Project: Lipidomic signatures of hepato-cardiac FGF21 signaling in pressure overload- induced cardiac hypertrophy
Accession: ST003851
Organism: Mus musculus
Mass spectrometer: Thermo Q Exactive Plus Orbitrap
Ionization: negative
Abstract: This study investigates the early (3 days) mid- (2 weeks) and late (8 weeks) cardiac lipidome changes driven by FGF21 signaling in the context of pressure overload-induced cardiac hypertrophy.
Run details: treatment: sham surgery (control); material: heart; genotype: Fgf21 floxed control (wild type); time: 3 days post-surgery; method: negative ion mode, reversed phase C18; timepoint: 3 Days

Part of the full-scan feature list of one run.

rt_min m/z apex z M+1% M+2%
5.96 750.4995 7.2e4 - - -
5.96 589.0316 7.1e4 - - -
5.97 271.0012 6.9e4 - - -
5.98 341.0042 1.4e5 - - -
5.98 277.0107 7.3e4 - - -
5.98 397.0114 7.2e4 - - -
5.98 607.0227 6.8e4 - - -
5.99 974.4922 1.7e5 - - -
5.99 230.9881 9.9e4 - - -
5.99 816.5337 9.4e4 - - -
5.99 413.0257 6.9e4 - - -
6.00 766.5407 1.1e5 1 45 -
6.02 940.5384 1.5e5 - - -
6.02 363.0095 7.4e4 - - -
6.03 894.5491 1.2e5 1 47 -
6.03 212.9972 1.1e5 - - -
6.03 245.0041 9.0e4 - - -
6.03 885.5508 9.0e4 - - -
6.04 808.5147 9.1e4 - - -
6.04 223.0194 7.8e4 - - -
6.05 173.9250 1.2e5 - - -
6.05 796.5147 6.4e4 - - -
6.06 712.4929 2.5e5 1 42 -
6.06 941.5412 9.0e4 - - -
6.06 483.0455 7.2e4 - - -
6.07 435.0077 6.6e4 - - -
6.08 212.9971 9.8e4 - - -
6.08 331.8292 7.7e4 - - -
6.08 411.0270 7.0e4 - - -
6.09 897.5513 7.4e4 - - -
6.11 245.0038 9.1e4 - - -
6.11 297.0170 6.4e4 - - -
6.12 367.0204 7.5e4 - - -
6.13 427.0214 6.7e4 - - -
6.13 230.9877 6.5e4 - - -
6.13 440.9994 6.5e4 - - -
6.14 192.9884 1.3e5 - - -
6.14 832.5511 1.0e5 1 59 -
6.14 243.9529 8.2e4 - - -
6.14 200.8505 7.6e4 - - -
6.14 244.9851 7.2e4 - - -
6.15 218.9880 1.6e5 - - -
6.15 911.4383 1.4e5 1 70 -
6.15 381.0000 6.6e4 - - -
6.16 961.4538 8.7e4 - - -
6.16 777.5291 8.2e4 - - -
6.16 784.5512 6.9e4 - - -
6.16 473.0051 6.6e4 - - -
6.17 220.9837 8.0e4 - - -
6.18 183.8550 8.2e4 - - -
6.18 780.5196 7.2e4 - - -
6.19 229.8612 1.3e5 - - -
6.19 401.8811 1.2e5 - - -
6.19 433.0485 7.6e4 - - -
6.19 389.0060 7.2e4 - - -
6.19 322.7981 6.7e4 - - -
6.19 320.9982 6.3e4 - - -
6.20 199.8502 2.8e5 - - -
6.20 287.9038 1.9e5 - - -
6.20 926.5933 1.7e5 1 57 -
6.20 491.3419 1.6e5 - - -
6.20 230.9881 8.0e4 - - -
6.20 453.0181 7.2e4 - - -
6.20 222.8838 7.0e4 - - -
6.20 243.9135 6.3e4 - - -
6.20 277.8749 6.2e4 - - -
6.21 335.0141 8.1e4 - - -
6.21 641.3592 7.1e4 - - -
6.23 838.5614 2.6e5 - - -
6.23 537.3296 1.6e5 - - -
6.23 170.9863 1.6e5 - - -
6.23 219.8322 9.0e4 - - -
6.23 245.0041 8.6e4 - - -
6.23 334.8243 6.7e4 - - -
6.24 359.8461 1.5e5 - - -
6.24 216.8455 1.0e5 - - -
6.24 349.8173 7.9e4 - - -
6.24 260.8992 7.6e4 - - -
6.24 358.8483 7.2e4 - - -
6.25 202.8563 2.5e5 - - -
6.25 332.8273 2.2e5 - - -
6.25 301.9559 2.2e5 1 18 -
6.25 256.9064 1.2e5 - - -
6.25 276.9235 6.6e4 - - -
6.25 435.0278 6.5e4 - - -
6.26 161.9124 1.5e5 - - -
6.26 210.9160 7.7e4 - - -
6.26 381.0202 6.3e4 - - -
6.27 871.4443 2.0e5 1 52 -
6.27 820.5510 1.4e5 - - -
6.27 392.8388 7.1e4 - - -
6.28 187.9771 2.4e5 - - -
6.28 340.8601 2.1e5 - - -
6.28 325.1849 2.0e5 - - -
6.28 773.5344 2.0e5 1 60 -
6.28 343.8534 2.0e5 - - -
6.28 473.2828 1.9e5 1 27 -
6.28 839.5647 1.4e5 - - -
6.28 311.1692 1.4e5 - - -
6.28 875.4369 1.4e5 - - -
6.28 157.8997 1.3e5 - - -
6.28 297.1627 1.0e5 - - -
6.28 866.5929 8.8e4 - - -
6.28 845.4279 7.8e4 - - -
6.28 297.1532 7.1e4 - - -
6.28 244.9169 6.6e4 - - -
6.31 797.5350 2.6e5 - - -
6.31 800.5243 2.4e5 - - -
6.31 846.5294 1.7e5 - - -
6.31 152.9956 1.7e5 - - -
6.31 323.0138 1.7e5 - - -
6.31 183.9332 1.3e5 - - -
6.31 333.0186 1.1e5 - - -
6.31 531.2380 1.0e5 - - -
6.31 579.0278 9.6e4 - - -
6.31 154.9728 9.1e4 - - -
6.31 861.5434 7.8e4 - - -
6.31 559.0411 7.7e4 - - -
6.31 286.9961 6.6e4 - - -
6.31 521.0443 6.6e4 - - -
6.31 567.0289 6.5e4 - - -
6.34 206.9718 2.6e5 - - -
6.34 178.9766 1.7e5 - - -
6.34 528.2389 1.2e5 1 52 -
6.34 760.4925 1.1e5 - - -
6.34 514.2655 1.1e5 - - -
6.34 183.0063 9.5e4 - - -
6.34 483.0088 9.5e4 - - -
6.34 512.2811 8.6e4 - - -
6.34 195.0065 7.3e4 - - -
6.34 477.0180 6.5e4 - - -
6.35 447.0277 1.2e5 - - -
6.35 451.0391 1.2e5 - - -
6.35 216.9923 8.8e4 - - -
6.35 249.0155 7.4e4 - - -
6.35 171.0188 6.3e4 - - -
6.36 687.5458 1.7e5 - - -
6.36 315.0076 1.2e5 - - -
6.36 231.0080 9.7e4 - - -
6.36 515.0151 8.1e4 - - -
6.37 209.0034 1.9e5 - - -
6.37 206.9877 1.3e5 - - -
6.37 547.0213 1.2e5 - - -
6.37 212.9973 1.1e5 - - -
6.37 361.0133 6.8e4 - - -
6.39 368.9997 1.4e5 - - -
6.39 202.9387 1.3e5 - - -
6.39 421.0122 8.3e4 - - -
6.39 190.8873 7.8e4 - - -
6.40 851.3744 2.0e5 - - -
6.40 204.9394 1.8e5 - - -
6.40 194.9232 1.7e5 - - -
6.40 159.8925 1.5e5 - - -
6.40 164.8942 1.2e5 - - -
6.41 687.5336 2.0e5 - - -
6.41 423.0082 1.1e5 - - -
6.42 867.5510 2.2e5 - - -
6.42 849.7458 1.5e5 - - -
6.42 487.0208 1.4e5 - - -
6.42 605.0435 1.2e5 - - -
6.43 792.5464 2.8e5 - - -
6.43 791.5260 2.4e5 - - -
6.43 834.5676 1.5e5 - - -
6.43 233.1542 1.1e5 - - -
6.44 160.8913 2.1e5 - - -
6.44 904.5125 1.8e5 - - -
6.44 201.9398 1.6e5 - - -
6.44 156.8935 1.5e5 - - -
6.44 712.4928 1.8e5 - - -
6.44 419.0329 1.4e5 - - -
6.44 262.9947 1.4e5 - - -
6.44 501.0363 9.4e4 - - -
6.46 918.4450 2.6e5 - - -
6.46 233.0038 1.8e5 - - -
6.46 733.4826 1.1e5 - - -
6.46 732.4976 1.0e5 - - -
6.47 198.9407 1.0e5 - - -
6.47 543.0464 8.8e4 - - -
6.47 593.0435 8.5e4 - - -
6.47 344.9980 7.3e4 - - -
6.48 918.5478 2.3e5 - - -
6.48 298.9961 9.7e4 - - -
6.48 371.0151 9.0e4 - - -
6.48 217.0086 8.1e4 - - -
6.49 337.0296 1.3e5 - - -
6.49 808.5511 1.3e5 - - -
6.49 183.0063 1.2e5 - - -
6.49 209.0034 1.2e5 - - -
6.49 391.0029 9.3e4 - - -
6.49 615.0456 8.8e4 - - -
6.49 421.0119 8.4e4 - - -
6.50 800.5237 1.6e5 1 38 -
6.50 966.5429 1.4e5 - - -
6.50 579.0279 1.3e5 - - -
6.50 387.0270 1.2e5 - - -
6.50 1001.4930 1.2e5 - - -
6.50 790.5195 1.1e5 - - -
6.50 483.0454 1.1e5 - - -
6.50 333.0185 1.1e5 - - -
6.50 255.0259 9.7e4 - - -
6.50 511.0399 9.4e4 - - -
6.50 195.0064 9.1e4 - - -
6.50 607.0590 8.6e4 - - -
6.51 415.0215 1.2e5 - - -
6.51 305.0231 1.2e5 - - -
6.51 308.9982 9.6e4 - - -
6.51 204.9885 9.4e4 - - -
6.51 230.9868 8.7e4 - - -
6.51 169.0857 8.2e4 - - -
6.51 875.5652 8.1e4 - - -
6.51 332.9985 7.0e4 - - -
6.51 411.0096 6.6e4 - - -
6.52 465.0178 1.1e5 - - -
6.52 234.9995 9.0e4 - - -
6.52 429.0368 8.5e4 - - -
6.52 527.0149 8.0e4 - - -
6.52 253.0102 7.1e4 - - -
6.53 162.8921 2.2e5 - - -
6.53 152.9956 1.6e5 - - -
6.53 919.5508 1.5e5 - - -
6.53 437.0233 1.3e5 - - -
6.53 356.9995 9.3e4 - - -
6.53 215.0129 7.4e4 - - -
6.53 473.0053 6.9e4 - - -
6.53 575.0162 6.6e4 - - -
6.54 161.8927 8.3e4 - - -
6.54 483.0090 7.5e4 - - -
6.54 190.8873 7.1e4 - - -
6.54 647.0526 7.0e4 - - -
6.54 418.9965 6.5e4 - - -
6.54 231.0046 6.5e4 - - -
6.55 822.5672 1.4e5 1 64 -
6.55 716.5038 1.2e5 - - -
6.55 874.5612 1.2e5 - - -
6.55 369.0361 9.6e4 - - -
6.55 289.0117 7.7e4 - - -
6.55 523.0401 7.2e4 - - -
6.55 693.0374 7.1e4 - - -
6.55 657.0562 6.5e4 - - -
6.55 317.0041 6.4e4 - - -
6.56 1000.4924 2.6e5 - - -
6.56 998.4913 2.4e5 - - -
6.56 173.9249 1.6e5 - - -
6.56 187.9771 1.3e5 - - -
6.56 245.0039 9.7e4 - - -
6.56 315.0077 9.3e4 - - -
6.56 515.0148 8.4e4 - - -
6.57 214.9930 1.1e5 - - -
6.57 401.0059 9.1e4 - - -
6.57 433.0484 8.1e4 - - -
6.57 284.9970 7.4e4 - - -
6.57 465.0550 6.3e4 - - -
6.59 226.9943 1.6e5 - - -
6.59 447.0275 1.1e5 - - -
6.59 583.0395 9.4e4 - - -
6.59 519.0269 9.3e4 - - -
6.59 451.0393 8.7e4 - - -
6.59 637.0499 8.4e4 - - -
6.59 276.9919 8.4e4 - - -
6.59 267.0063 8.3e4 - - -
6.59 220.9836 7.8e4 - - -
6.59 336.9933 7.2e4 - - -
6.59 236.9952 7.2e4 - - -
6.59 467.0338 7.1e4 - - -
6.59 545.0421 7.0e4 - - -
6.60 449.0235 8.8e4 - - -
6.60 417.0173 8.8e4 - - -
6.60 401.0422 8.4e4 - - -
6.60 991.5567 8.1e4 - - -
6.60 264.9909 7.2e4 - - -
6.60 234.9831 7.2e4 - - -
6.60 367.0205 7.1e4 - - -
6.60 274.9957 6.5e4 - - -
6.61 355.0202 1.6e5 - - -
6.61 405.0172 1.2e5 - - -
6.61 176.9969 8.4e4 - - -
6.61 491.0338 8.0e4 - - -
6.61 463.0030 6.7e4 - - -
6.61 499.0403 6.4e4 - - -
6.61 746.5051 6.4e4 - - -
6.62 293.1762 9.2e4 - - -
6.62 206.9878 9.2e4 - - -
6.62 451.0026 7.5e4 - - -
6.62 230.9878 6.9e4 - - -
6.62 639.0654 6.8e4 - - -
6.62 711.0284 6.5e4 - - -
6.63 778.5396 8.2e4 - - -
6.63 224.9950 7.8e4 - - -
6.63 539.0346 7.8e4 - - -
6.63 164.9956 7.8e4 - - -
6.63 509.0243 7.1e4 - - -
6.63 513.0357 6.5e4 - - -
6.63 272.9972 6.5e4 - - -
6.64 342.8555 2.1e5 - - -
6.64 340.8600 1.5e5 - - -
6.64 218.9879 1.5e5 - - -
6.64 1024.5078 1.2e5 - - -
6.64 202.9928 9.4e4 - - -
6.64 194.9233 8.5e4 - - -
6.64 675.0469 7.4e4 - - -
6.64 633.0371 7.4e4 - - -
6.64 559.0216 7.1e4 - - -
6.64 331.0029 7.0e4 - - -
6.65 1025.5066 2.1e5 1 62 31
6.65 341.8578 1.8e5 - - -
6.65 990.5541 9.9e4 - - -
6.65 353.0246 8.2e4 - - -
6.65 461.0436 8.2e4 - - -
6.65 944.5639 8.1e4 - - -
6.65 279.0063 7.5e4 - - -
6.65 575.0527 7.5e4 - - -
6.65 477.0182 7.2e4 - - -
6.65 531.0269 6.8e4 - - -
6.66 186.9977 1.1e5 - - -
6.66 162.9975 1.1e5 - - -
6.66 197.0021 9.0e4 - - -
6.66 194.9876 8.8e4 - - -
6.66 760.5587 6.5e4 - - -
6.66 315.0279 6.3e4 - - -
6.66 228.9925 6.3e4 - - -
6.67 433.0118 1.3e5 - - -
6.67 365.0246 9.8e4 - - -
6.67 185.0020 9.0e4 - - -
6.67 467.0140 7.8e4 - - -
6.67 525.0189 7.3e4 - - -
6.67 277.0107 7.3e4 - - -
6.67 207.1382 7.3e4 - - -
6.67 535.0221 6.5e4 - - -
6.68 200.1184 1.1e5 - - -
6.68 363.0093 9.6e4 - - -
6.68 395.0150 9.5e4 - - -
6.68 353.0047 9.0e4 - - -
6.68 216.9922 8.1e4 - - -
6.68 453.0183 7.9e4 - - -
6.68 399.0267 7.3e4 - - -
6.68 425.0255 7.0e4 - - -
6.68 335.0142 6.8e4 - - -
6.68 750.5092 6.7e4 - - -
6.68 475.0221 6.6e4 - - -
6.69 212.9101 1.3e5 - - -
6.69 192.9883 8.5e4 - - -
6.69 303.0074 6.8e4 - - -
6.69 182.9863 6.7e4 - - -
6.69 571.0409 6.5e4 - - -
6.69 495.0091 6.2e4 - - -
6.70 838.5409 1.4e5 - - -
6.70 581.0439 7.1e4 - - -
6.70 563.0333 6.7e4 - - -
6.70 573.0374 6.7e4 - - -
6.72 844.5503 2.7e5 1 69 -
6.72 339.0085 1.2e5 - - -
6.72 639.0289 7.5e4 - - -
6.72 507.0280 7.4e4 - - -
6.72 305.0031 7.1e4 - - -
6.72 671.0546 7.0e4 - - -
6.73 245.0041 1.2e5 - - -
6.73 212.9972 1.1e5 - - -
6.73 627.0292 8.2e4 - - -
6.73 224.9978 8.1e4 - - -
6.73 515.0516 7.1e4 - - -
6.73 411.0100 6.3e4 - - -
6.74 772.5298 1.5e5 1 53 -
6.74 222.9994 1.1e5 - - -
6.74 856.5112 8.6e4 - - -
6.74 597.0185 7.1e4 - - -
6.74 190.9927 6.3e4 - - -
6.75 255.0060 8.6e4 - - -
6.75 870.4390 8.6e4 - - -
6.75 659.5142 8.3e4 - - -
6.75 435.0276 7.6e4 - - -
6.75 427.0212 7.6e4 - - -
6.75 734.5048 7.5e4 - - -
6.75 215.8452 6.6e4 - - -
6.75 363.0294 6.3e4 - - -
6.77 806.5355 1.6e5 1 60 -
6.77 319.0025 9.1e4 - - -
6.77 238.9944 8.7e4 - - -
6.77 673.0514 8.5e4 - - -
6.77 792.5462 7.6e4 - - -
6.77 549.0376 7.6e4 - - -
6.77 215.0129 7.6e4 - - -
6.77 605.0436 6.5e4 - - -
6.78 188.9970 1.6e5 - - -
6.78 198.8634 1.3e5 - - -
6.78 471.0087 9.2e4 - - -
6.78 890.4648 8.5e4 - - -
6.78 485.0248 6.7e4 - - -
6.78 595.0226 6.3e4 - - -
6.78 202.8563 6.3e4 - - -
6.78 838.5612 6.3e4 - - -
6.79 611.0342 8.7e4 - - -
6.79 481.0128 8.6e4 - - -
6.79 161.9123 7.4e4 - - -
6.79 299.0161 7.1e4 - - -
6.80 201.8581 2.0e5 - - -
6.80 220.8867 1.1e5 - - -
6.80 339.2003 1.0e5 - - -
6.80 791.7075 9.4e4 - - -
6.80 859.4438 6.4e4 - - -
6.81 759.5189 2.0e5 1 50 -
